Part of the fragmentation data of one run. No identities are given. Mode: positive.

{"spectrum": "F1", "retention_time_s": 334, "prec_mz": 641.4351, "ms2": {"81.061": 40, "94.035": 33, "152.053": 34, "175.137": 44, "186.122": 49, "207.092": 42, "215.144": 65, "217.109": 52, "283.260": 36, "310.140": 42, "325.195": 135, "337.094": 56, "338.107": 56, "365.144": 75, "366.156": 31, "431.276": 40, "437.360": 32, "483.362": 66, "484.355": 31, "575.401": 32, "621.414": 33, "638.413": 39, "638.444": 66, "638.537": 37, "638.618": 33, "639.313": 52, "639.458": 158, "641.438": 1000}}

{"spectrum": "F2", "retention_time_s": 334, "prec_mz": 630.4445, "ms2": {"81.026": 370, "115.071": 110, "117.088": 482, "157.102": 348, "175.130": 112, "185.116": 140, "186.122": 1000, "214.142": 142, "215.144": 274, "233.177": 164, "244.167": 323, "273.192": 192, "303.198": 123, "313.196": 145, "317.176": 140, "321.242": 112, "339.260": 118, "371.093": 118, "389.267": 129, "407.367": 121, "425.380": 129, "447.289": 121, "505.329": 140, "517.357": 159, "563.371": 131, "583.433": 118, "627.458": 370, "628.467": 269}}

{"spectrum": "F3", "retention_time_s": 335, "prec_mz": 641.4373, "ms2": {"102.066": 42, "111.114": 27, "117.085": 33, "152.116": 34, "217.100": 34, "242.060": 41, "271.194": 31, "325.172": 29, "325.194": 39, "325.224": 27, "326.204": 32, "337.102": 107, "337.149": 27, "353.259": 32, "374.319": 30, "374.668": 34, "389.259": 30, "391.293": 30, "449.273": 40, "540.278": 43, "607.505": 27, "623.463": 38, "638.380": 41, "638.509": 35, "639.331": 48, "639.399": 89, "639.449": 90, "641.440": 1000}}

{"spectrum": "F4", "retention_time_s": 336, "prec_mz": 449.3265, "ms2": {"109.085": 65, "115.052": 65, "123.076": 123, "123.115": 114, "137.134": 74, "139.150": 62, "150.135": 71, "167.087": 60, "189.161": 78, "216.151": 69, "245.155": 76, "259.248": 71, "335.134": 60, "352.311": 67, "383.365": 76, "393.370": 67, "394.370": 69, "401.344": 158, "410.354": 78, "411.363": 96, "428.357": 69, "429.369": 315, "431.090": 69, "431.368": 91, "447.299": 114, "447.343": 123, "447.376": 65, "449.323": 1000}}

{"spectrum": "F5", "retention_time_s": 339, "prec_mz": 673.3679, "ms2": {"195.160": 49, "210.159": 44, "279.238": 48, "337.099": 86, "349.154": 42, "350.270": 42, "365.144": 48, "407.202": 56, "410.222": 56, "477.301": 54, "670.453": 1000, "670.566": 41, "670.960": 776, "671.457": 383, "673.374": 316}}

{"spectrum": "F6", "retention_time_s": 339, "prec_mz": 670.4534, "ms2": {"129.083": 59, "153.090": 55, "186.117": 73, "211.117": 57, "212.214": 52, "244.162": 59, "261.106": 64, "310.285": 78, "337.106": 55, "365.141": 88, "367.344": 62, "487.171": 54, "502.344": 54, "510.402": 52, "564.376": 57, "653.006": 55, "667.106": 54, "667.380": 106, "667.452": 527, "667.524": 73, "667.790": 432, "668.128": 366, "668.388": 114, "668.456": 334, "668.522": 64, "668.793": 106, "668.911": 76, "670.459": 1000}}

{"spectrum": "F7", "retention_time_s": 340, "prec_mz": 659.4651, "ms2": {"99.077": 121, "115.072": 115, "117.088": 417, "157.098": 188, "157.119": 150, "177.118": 293, "186.122": 1000, "215.140": 277, "227.127": 159, "235.163": 166, "244.164": 334, "305.067": 121, "305.871": 268, "313.163": 124, "349.246": 108, "383.202": 131, "389.239": 175, "390.254": 115, "391.255": 137, "409.763": 118, "466.283": 121, "467.821": 159, "496.341": 318, "525.356": 210, "583.385": 150, "656.442": 172, "657.371": 146, "657.487": 793}}

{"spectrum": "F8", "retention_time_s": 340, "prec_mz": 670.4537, "ms2": {"122.060": 40, "167.054": 31, "193.196": 42, "225.072": 37, "235.126": 32, "250.250": 35, "271.084": 36, "282.109": 32, "317.085": 36, "365.139": 57, "371.230": 46, "484.345": 35, "616.973": 32, "651.506": 34, "653.449": 39, "656.355": 40, "663.254": 37, "666.523": 36, "666.788": 75, "667.459": 347, "667.794": 374, "667.854": 55, "668.122": 283, "668.176": 32, "668.453": 169, "668.551": 59, "668.782": 51, "670.458": 1000}}

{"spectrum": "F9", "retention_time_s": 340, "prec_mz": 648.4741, "ms2": {"87.038": 48, "108.082": 187, "115.072": 42, "117.087": 185, "137.106": 85, "166.125": 58, "175.131": 139, "233.171": 103, "337.106": 1000, "338.108": 143, "645.451": 49}}

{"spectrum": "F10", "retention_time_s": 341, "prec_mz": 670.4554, "ms2": {"117.089": 25, "186.108": 25, "215.143": 53, "253.067": 26, "261.132": 31, "299.150": 44, "325.195": 51, "355.271": 25, "359.025": 29, "365.135": 45, "391.303": 25, "401.206": 25, "443.780": 26, "509.128": 25, "561.918": 31, "630.606": 30, "646.479": 30, "666.779": 40, "667.341": 28, "667.459": 246, "667.586": 38, "667.786": 229, "668.121": 203, "668.384": 41, "668.428": 50, "668.469": 51, "668.808": 28, "670.452": 1000}}

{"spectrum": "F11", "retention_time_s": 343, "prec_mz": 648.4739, "ms2": {"108.079": 75, "115.071": 78, "117.088": 119, "137.105": 63, "166.130": 132, "175.130": 145, "204.149": 66, "233.174": 78, "291.217": 44, "337.105": 1000, "338.114": 100, "645.439": 56, "645.490": 47}}

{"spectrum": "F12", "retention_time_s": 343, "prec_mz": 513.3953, "ms2": {"105.030": 93, "109.097": 78, "163.166": 65, "177.157": 58, "189.161": 333, "190.165": 91, "191.179": 481, "203.176": 922, "209.152": 63, "231.172": 65, "231.210": 82, "245.228": 61, "249.180": 58, "261.182": 61, "263.202": 264, "264.195": 99, "389.056": 73, "409.187": 61, "435.225": 56, "453.373": 455, "454.371": 195, "455.368": 100, "455.405": 56, "465.148": 56, "480.226": 65, "497.374": 73, "511.396": 336, "513.400": 1000}}

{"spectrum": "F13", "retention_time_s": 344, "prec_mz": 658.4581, "ms2": {"117.088": 460, "175.129": 409, "185.111": 493, "186.123": 230, "215.139": 225, "231.159": 211, "233.179": 211, "244.167": 254, "247.827": 592, "273.178": 230, "304.203": 193, "305.873": 202, "337.100": 197, "361.278": 193, "379.718": 207, "380.251": 216, "380.751": 235, "409.760": 235, "438.283": 286, "467.817": 395, "506.335": 310, "525.349": 286, "525.855": 193, "619.405": 286, "655.438": 1000, "655.478": 620, "655.945": 376, "656.445": 319}}

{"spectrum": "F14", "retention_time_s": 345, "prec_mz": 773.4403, "ms2": {"117.090": 78, "175.129": 92, "215.153": 89, "252.153": 48, "273.189": 86, "288.154": 48, "337.105": 395, "338.107": 192, "351.227": 48, "419.259": 52, "422.320": 56, "423.345": 52, "438.285": 62, "459.322": 1000, "460.266": 52, "460.326": 351, "525.357": 77, "612.596": 73, "673.064": 47, "679.460": 49, "754.556": 48, "769.572": 56, "769.675": 137, "770.468": 78, "770.676": 111, "771.498": 69, "771.550": 70, "771.672": 66}}

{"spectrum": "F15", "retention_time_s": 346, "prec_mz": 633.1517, "ms2": {"117.087": 137, "147.095": 70, "157.121": 120, "166.118": 60, "173.079": 68, "175.143": 75, "192.030": 66, "195.056": 64, "199.123": 64, "204.162": 88, "210.162": 62, "215.143": 68, "223.076": 70, "225.064": 62, "279.126": 70, "286.008": 90, "297.086": 66, "299.075": 109, "337.107": 132, "371.099": 83, "373.102": 79, "629.456": 73, "629.908": 64, "630.393": 64, "630.476": 62, "631.383": 115, "631.464": 109, "633.150": 1000}}

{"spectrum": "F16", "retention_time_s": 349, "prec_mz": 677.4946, "ms2": {"108.081": 60, "115.070": 55, "117.087": 122, "137.101": 102, "166.123": 47, "175.132": 124, "195.146": 66, "204.153": 141, "233.176": 143, "291.227": 43, "337.106": 440, "338.108": 82, "365.136": 1000, "366.140": 91, "674.466": 61}}

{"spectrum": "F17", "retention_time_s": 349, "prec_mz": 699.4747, "ms2": {"157.090": 14, "185.116": 17, "186.121": 52, "202.101": 14, "210.113": 14, "215.142": 14, "233.178": 17, "244.161": 16, "254.142": 21, "264.185": 22, "273.188": 24, "279.164": 15, "283.012": 14, "292.170": 16, "337.105": 49, "389.750": 14, "402.360": 16, "430.256": 16, "441.245": 22, "614.988": 16, "662.180": 17, "692.620": 19, "696.503": 16, "697.290": 14, "697.398": 16, "697.561": 52, "697.959": 22, "699.476": 1000}}

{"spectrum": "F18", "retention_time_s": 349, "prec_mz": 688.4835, "ms2": {"81.027": 247, "99.076": 208, "115.073": 183, "117.085": 358, "157.098": 279, "175.130": 331, "185.113": 384, "186.122": 1000, "206.139": 175, "214.142": 173, "215.145": 312, "233.173": 149, "243.160": 228, "244.165": 820, "273.186": 619, "302.213": 246, "331.229": 202, "389.256": 209, "447.293": 287, "503.317": 187, "505.344": 187, "563.371": 138, "621.414": 213, "679.454": 192, "685.459": 322, "686.463": 232, "686.949": 235, "688.487": 123}}

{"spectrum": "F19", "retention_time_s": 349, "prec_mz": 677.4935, "ms2": {"108.083": 114, "115.070": 78, "117.086": 131, "137.104": 74, "166.126": 87, "175.129": 156, "204.151": 76, "233.173": 165, "291.216": 43, "291.717": 54, "337.105": 360, "338.109": 111, "365.136": 1000, "366.141": 239}}

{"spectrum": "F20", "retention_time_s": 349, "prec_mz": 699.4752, "ms2": {"155.071": 19, "235.155": 17, "251.189": 21, "255.162": 17, "273.188": 16, "273.697": 21, "279.178": 17, "279.233": 21, "312.144": 17, "317.116": 17, "321.206": 19, "337.100": 16, "354.192": 19, "355.293": 19, "356.073": 19, "384.966": 23, "385.157": 22, "389.250": 20, "417.112": 19, "594.390": 17, "654.300": 18, "669.001": 18, "696.415": 26, "696.595": 18, "696.962": 22, "697.520": 69, "697.951": 25, "699.480": 1000}}

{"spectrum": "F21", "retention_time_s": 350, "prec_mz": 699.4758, "ms2": {"117.087": 41, "174.975": 21, "175.135": 28, "197.113": 22, "221.156": 23, "234.179": 26, "265.139": 22, "302.182": 28, "337.100": 43, "338.108": 50, "342.229": 27, "355.062": 26, "371.102": 21, "385.275": 21, "501.329": 24, "585.344": 25, "632.490": 21, "693.465": 22, "694.824": 21, "696.345": 27, "696.395": 28, "696.502": 26, "696.639": 31, "697.377": 27, "697.427": 31, "697.483": 54, "697.551": 99, "699.480": 1000}}

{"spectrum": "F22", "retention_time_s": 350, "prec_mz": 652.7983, "ms2": {"108.082": 98, "117.088": 111, "166.126": 44, "175.130": 73, "215.147": 45, "337.105": 1000, "338.108": 161, "447.294": 54}}

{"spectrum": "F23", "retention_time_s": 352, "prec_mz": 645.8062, "ms2": {"79.064": 109, "87.040": 360, "99.075": 127, "101.093": 136, "108.082": 784, "115.072": 380, "117.086": 998, "137.105": 432, "157.122": 347, "159.136": 129, "166.127": 169, "173.114": 171, "175.131": 1000, "224.170": 102, "233.175": 454, "234.181": 119, "282.706": 92, "291.191": 169, "291.217": 271, "292.217": 112, "309.229": 119, "337.105": 712, "349.261": 184, "425.301": 119, "642.465": 114, "642.919": 136, "643.460": 375, "643.581": 298}}

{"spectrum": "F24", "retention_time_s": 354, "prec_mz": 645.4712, "ms2": {"87.038": 197, "97.057": 112, "99.079": 278, "101.092": 123, "108.060": 87, "108.082": 310, "115.072": 371, "117.088": 790, "121.013": 100, "129.030": 98, "137.103": 508, "157.118": 134, "166.127": 287, "175.132": 1000, "176.132": 93, "204.156": 134, "233.172": 367, "291.218": 164, "292.224": 91, "309.193": 83, "309.225": 129, "337.103": 359, "349.257": 136, "391.315": 113, "425.317": 146, "484.361": 149, "541.386": 87, "643.471": 161}}

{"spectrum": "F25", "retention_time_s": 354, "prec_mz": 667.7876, "ms2": {"101.091": 43, "117.089": 50, "137.104": 39, "154.079": 41, "157.120": 49, "175.128": 140, "215.140": 59, "249.041": 45, "273.185": 35, "321.183": 37, "325.198": 53, "337.106": 45, "342.228": 35, "351.171": 45, "352.117": 35, "365.136": 36, "366.141": 55, "411.360": 37, "430.087": 67, "438.784": 36, "525.342": 51, "598.246": 42, "648.040": 37, "664.472": 74, "665.004": 45, "665.440": 190, "665.499": 43, "667.789": 1000}}

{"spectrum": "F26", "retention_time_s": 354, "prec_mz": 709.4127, "ms2": {"87.037": 60, "101.091": 79, "117.090": 93, "166.142": 66, "175.125": 179, "188.100": 66, "215.162": 104, "233.177": 144, "291.229": 69, "305.189": 60, "329.230": 64, "337.105": 334, "338.106": 115, "365.136": 1000, "366.141": 433, "367.130": 80, "367.264": 80, "393.297": 75, "423.334": 68, "424.307": 66, "455.308": 59, "560.736": 59, "705.440": 68, "707.173": 113, "707.400": 194, "707.485": 402, "707.645": 77, "709.416": 804}}

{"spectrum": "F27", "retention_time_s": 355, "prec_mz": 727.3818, "ms2": {"337.104": 1000, "338.106": 261, "724.463": 105, "724.973": 55}}

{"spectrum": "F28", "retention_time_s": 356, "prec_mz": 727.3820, "ms2": {"117.088": 79, "175.129": 62, "233.176": 54, "331.227": 45, "337.105": 1000, "338.108": 239, "447.284": 42, "723.535": 52, "724.394": 54, "724.470": 141, "724.579": 48, "724.960": 169, "725.474": 86, "725.571": 45}}

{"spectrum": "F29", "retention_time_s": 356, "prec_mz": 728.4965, "ms2": {"115.074": 14, "117.086": 43, "140.992": 14, "186.125": 14, "197.077": 14, "215.149": 19, "244.165": 19, "245.144": 15, "273.185": 39, "337.108": 138, "376.264": 16, "389.242": 13, "399.204": 19, "413.264": 16, "415.357": 31, "418.295": 25, "563.374": 18, "621.416": 17, "646.451": 16, "680.451": 16, "724.466": 27, "724.973": 66, "725.428": 23, "725.468": 34, "725.757": 18, "726.019": 51, "726.516": 76, "728.497": 1000}}

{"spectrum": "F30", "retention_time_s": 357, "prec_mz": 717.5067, "ms2": {"81.027": 216, "115.070": 148, "117.089": 748, "157.102": 454, "175.130": 507, "185.117": 257, "186.123": 1000, "206.135": 199, "215.145": 694, "233.177": 216, "235.165": 153, "244.165": 408, "273.183": 306, "302.207": 238, "331.213": 243, "387.236": 175, "389.239": 301, "447.297": 306, "448.310": 141, "505.337": 498, "546.369": 153, "561.366": 270, "563.373": 197, "621.417": 291, "622.424": 160, "679.452": 209, "715.526": 318, "717.505": 155}}

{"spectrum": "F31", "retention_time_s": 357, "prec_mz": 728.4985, "ms2": {"81.025": 17, "108.082": 22, "117.088": 22, "145.953": 14, "171.114": 13, "175.138": 20, "193.083": 15, "206.137": 28, "215.138": 18, "255.246": 16, "283.144": 13, "337.104": 28, "338.106": 39, "397.385": 15, "456.338": 17, "619.286": 14, "715.737": 16, "724.484": 16, "724.850": 13, "724.965": 59, "725.449": 28, "725.505": 20, "725.557": 28, "725.862": 13, "726.011": 35, "726.475": 29, "726.515": 19, "728.498": 1000}}

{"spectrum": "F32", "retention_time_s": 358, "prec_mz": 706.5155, "ms2": {"101.092": 93, "108.081": 252, "115.072": 187, "117.088": 318, "135.101": 85, "137.103": 257, "157.119": 95, "159.133": 55, "166.128": 310, "175.133": 314, "195.149": 200, "196.153": 59, "204.150": 199, "233.173": 309, "262.198": 147, "291.223": 116, "320.236": 120, "331.232": 58, "337.107": 215, "349.257": 132, "365.135": 1000, "366.144": 151, "483.366": 107, "599.423": 95, "667.798": 64, "702.939": 64, "703.443": 108, "704.477": 77}}

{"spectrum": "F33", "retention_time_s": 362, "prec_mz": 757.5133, "ms2": {"83.067": 38, "102.064": 41, "108.080": 36, "117.086": 114, "137.103": 47, "175.134": 160, "190.171": 39, "195.143": 44, "233.177": 93, "249.797": 39, "331.246": 36, "337.111": 44, "445.228": 90, "452.193": 36, "486.387": 41, "518.333": 41, "519.300": 45, "524.332": 51, "621.434": 61, "635.394": 52, "681.499": 56, "753.482": 50, "754.544": 63, "755.393": 39, "755.455": 61, "755.504": 87, "755.554": 83, "757.516": 1000}}

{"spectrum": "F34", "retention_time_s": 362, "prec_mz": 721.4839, "ms2": {"108.081": 210, "117.083": 118, "137.103": 216, "175.133": 382, "176.138": 92, "185.114": 101, "211.098": 80, "215.161": 95, "262.190": 92, "274.094": 78, "291.218": 124, "331.204": 80, "344.168": 78, "423.362": 129, "425.374": 80, "435.270": 80, "440.361": 83, "445.321": 86, "475.026": 92, "535.591": 83, "663.469": 132, "667.457": 95, "718.474": 126, "718.542": 149, "719.472": 89, "719.511": 98, "719.595": 109, "721.480": 1000}}

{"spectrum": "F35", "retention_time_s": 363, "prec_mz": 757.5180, "ms2": {"117.089": 44, "125.073": 23, "137.102": 38, "175.133": 77, "204.152": 42, "215.136": 51, "231.154": 28, "233.172": 46, "337.102": 49, "349.256": 23, "355.018": 23, "365.132": 25, "366.140": 35, "407.322": 27, "411.364": 28, "437.259": 22, "445.229": 35, "505.334": 27, "511.402": 26, "745.766": 26, "746.529": 26, "753.498": 41, "754.474": 32, "755.040": 33, "755.457": 43, "755.496": 37, "755.547": 73, "757.516": 1000}}

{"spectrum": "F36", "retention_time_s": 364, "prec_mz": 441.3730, "ms2": {"95.082": 111, "121.067": 94, "141.087": 85, "149.132": 143, "167.101": 98, "175.148": 88, "185.135": 215, "195.132": 140, "205.192": 313, "217.194": 160, "231.212": 137, "243.218": 104, "245.232": 130, "257.233": 121, "273.182": 91, "287.281": 107, "303.234": 143, "317.246": 218, "317.966": 111, "343.260": 94, "345.285": 140, "349.075": 98, "357.199": 104, "357.290": 107, "423.372": 107, "425.372": 215, "439.359": 156, "441.376": 1000}}

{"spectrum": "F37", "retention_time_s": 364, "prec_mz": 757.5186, "ms2": {"79.058": 15, "101.090": 15, "117.088": 25, "137.108": 32, "157.104": 21, "159.982": 15, "166.128": 37, "233.174": 22, "243.208": 16, "244.162": 16, "246.138": 16, "291.211": 17, "325.166": 16, "331.223": 19, "338.101": 19, "389.250": 19, "457.312": 22, "555.525": 17, "621.418": 18, "669.945": 24, "753.608": 18, "754.515": 27, "754.591": 31, "755.041": 34, "755.555": 27, "755.816": 17, "755.996": 21, "757.517": 1000}}

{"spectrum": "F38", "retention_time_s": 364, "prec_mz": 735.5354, "ms2": {"79.059": 131, "87.039": 338, "99.076": 333, "101.093": 177, "108.083": 1000, "115.069": 523, "117.087": 510, "137.103": 581, "145.097": 120, "157.119": 376, "159.140": 114, "166.129": 142, "173.114": 218, "175.131": 959, "204.153": 531, "215.141": 106, "231.163": 161, "233.175": 962, "234.177": 177, "262.196": 390, "267.176": 161, "291.215": 444, "367.261": 136, "425.314": 166, "465.341": 153, "505.341": 163, "516.348": 112, "733.512": 134}}

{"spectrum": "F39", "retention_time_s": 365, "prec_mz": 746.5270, "ms2": {"81.028": 189, "99.076": 536, "101.091": 284, "115.074": 260, "117.087": 399, "157.097": 367, "175.131": 234, "185.112": 297, "186.122": 751, "215.145": 668, "233.175": 208, "235.160": 182, "243.158": 252, "244.165": 1000, "273.188": 506, "302.207": 661, "331.230": 332, "360.253": 310, "389.253": 520, "429.376": 186, "447.293": 588, "505.338": 334, "506.343": 202, "563.376": 273, "620.396": 187, "679.452": 358, "737.500": 191, "744.845": 542}}

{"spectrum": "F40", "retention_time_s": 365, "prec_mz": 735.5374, "ms2": {"99.078": 384, "101.090": 107, "108.082": 402, "115.072": 281, "117.086": 642, "118.089": 107, "137.102": 375, "157.120": 161, "166.124": 604, "175.130": 1000, "195.146": 121, "204.153": 375, "233.172": 686, "253.197": 158, "262.196": 554, "291.219": 260, "306.220": 112, "337.113": 188, "344.907": 102, "367.263": 165, "367.283": 165, "368.277": 109, "421.237": 186, "425.313": 114, "438.293": 133, "483.365": 112, "496.330": 142, "497.348": 102}}

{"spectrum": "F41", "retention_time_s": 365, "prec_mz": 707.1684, "ms2": {"223.064": 44, "227.048": 66, "357.073": 54, "365.136": 1000, "366.142": 204, "371.097": 46, "374.095": 48, "423.367": 44, "445.121": 53, "678.416": 43, "705.483": 46, "707.170": 668}}

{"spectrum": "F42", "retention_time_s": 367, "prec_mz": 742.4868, "ms2": {"115.071": 150, "117.089": 262, "118.089": 160, "157.097": 137, "177.115": 131, "186.124": 396, "214.137": 156, "215.138": 160, "233.179": 307, "244.165": 428, "273.185": 201, "299.061": 230, "389.252": 246, "424.341": 153, "429.096": 153, "429.374": 1000, "430.374": 166, "447.302": 316, "504.306": 141, "504.344": 131, "505.336": 281, "563.383": 176, "564.385": 176, "679.471": 144, "737.495": 256, "739.579": 320, "740.580": 169, "742.495": 914}}

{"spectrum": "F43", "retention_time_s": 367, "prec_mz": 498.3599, "ms2": {"223.118": 71, "235.003": 59, "251.178": 59, "276.136": 55, "319.075": 59, "323.105": 55, "329.222": 69, "353.216": 61, "387.140": 67, "392.316": 61, "399.289": 78, "403.173": 59, "420.797": 65, "429.376": 143, "436.391": 59, "453.315": 59, "456.311": 57, "466.338": 1000, "466.839": 311, "467.340": 372, "467.840": 319, "468.838": 97, "475.324": 139, "475.827": 55, "476.345": 130, "483.281": 80, "484.292": 82, "495.382": 103}}

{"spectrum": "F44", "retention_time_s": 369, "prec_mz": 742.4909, "ms2": {"99.077": 193, "115.070": 102, "117.078": 96, "139.075": 74, "175.124": 89, "177.117": 84, "185.110": 94, "186.119": 81, "221.087": 89, "233.175": 124, "239.024": 76, "329.192": 76, "335.738": 91, "337.105": 282, "421.948": 89, "429.369": 84, "433.298": 254, "447.297": 147, "597.409": 84, "621.416": 122, "640.533": 86, "652.552": 89, "679.469": 91, "737.516": 84, "739.563": 409, "739.991": 155, "740.573": 104, "742.493": 1000}}

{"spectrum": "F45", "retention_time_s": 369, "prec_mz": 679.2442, "ms2": {"337.105": 376, "338.109": 86, "365.136": 1000, "366.140": 243, "367.142": 56, "676.787": 47, "677.483": 46}}

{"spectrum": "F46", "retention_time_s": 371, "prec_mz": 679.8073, "ms2": {"337.106": 518, "338.108": 158, "365.136": 1000, "366.140": 282, "367.140": 50, "677.116": 41, "677.501": 64}}

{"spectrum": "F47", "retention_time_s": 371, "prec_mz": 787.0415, "ms2": {"123.074": 58, "175.127": 48, "185.111": 52, "186.123": 82, "204.151": 45, "226.999": 52, "231.159": 54, "235.161": 48, "337.109": 115, "339.194": 45, "365.141": 334, "367.143": 49, "418.277": 57, "471.330": 45, "588.556": 49, "779.135": 46, "783.561": 277, "783.636": 86, "783.876": 897, "784.055": 82, "784.208": 509, "784.540": 211, "784.593": 140, "784.874": 158, "785.185": 45, "785.235": 51, "785.531": 249, "787.040": 1000}}

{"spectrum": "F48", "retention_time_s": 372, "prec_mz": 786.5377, "ms2": {"157.098": 27, "157.123": 45, "183.101": 31, "216.148": 32, "337.102": 57, "338.104": 28, "365.139": 140, "366.136": 52, "405.034": 27, "418.224": 28, "496.350": 27, "602.412": 27, "622.448": 25, "711.388": 31, "764.119": 43, "782.562": 72, "782.896": 52, "783.544": 269, "783.645": 51, "783.693": 27, "783.875": 354, "784.064": 66, "784.201": 249, "784.392": 28, "784.543": 286, "784.608": 35, "784.877": 37, "786.539": 1000}}

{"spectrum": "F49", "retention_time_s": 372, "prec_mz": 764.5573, "ms2": {"87.040": 99, "108.084": 487, "109.085": 90, "115.072": 169, "117.086": 1000, "137.103": 206, "157.122": 123, "166.127": 189, "173.116": 107, "175.131": 653, "176.138": 221, "204.152": 221, "205.156": 129, "224.165": 83, "231.169": 173, "233.175": 309, "252.188": 175, "262.189": 219, "273.187": 96, "291.213": 140, "320.245": 140, "337.110": 145, "398.287": 92, "425.318": 90, "484.358": 123, "486.340": 88, "541.390": 112, "761.596": 123}}

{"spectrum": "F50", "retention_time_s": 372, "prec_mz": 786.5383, "ms2": {"81.028": 19, "108.082": 15, "175.132": 30, "218.011": 18, "231.155": 17, "273.188": 29, "293.176": 15, "337.109": 20, "365.138": 112, "366.134": 53, "371.249": 20, "376.271": 16, "390.255": 17, "447.278": 21, "469.376": 19, "563.359": 17, "588.533": 29, "622.423": 20, "750.610": 17, "783.543": 165, "783.869": 121, "784.048": 20, "784.198": 166, "784.556": 110, "784.665": 28, "784.864": 37, "785.024": 25, "786.540": 1000}}

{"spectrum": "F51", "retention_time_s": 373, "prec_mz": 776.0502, "ms2": {"81.026": 188, "99.076": 332, "101.092": 445, "115.070": 219, "117.090": 287, "157.120": 183, "175.132": 614, "185.117": 359, "186.120": 1000, "206.139": 219, "215.143": 320, "233.171": 270, "244.163": 685, "273.187": 342, "302.710": 328, "313.196": 231, "331.221": 190, "337.103": 179, "360.251": 198, "389.256": 448, "429.283": 181, "447.291": 373, "505.332": 208, "506.340": 192, "561.356": 210, "563.371": 274, "621.429": 365, "737.504": 408}}

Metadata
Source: Homo sapiens
MS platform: maXis
Clinical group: healthy
Material: skin
Dataset: DrugMetabolism
Keywords: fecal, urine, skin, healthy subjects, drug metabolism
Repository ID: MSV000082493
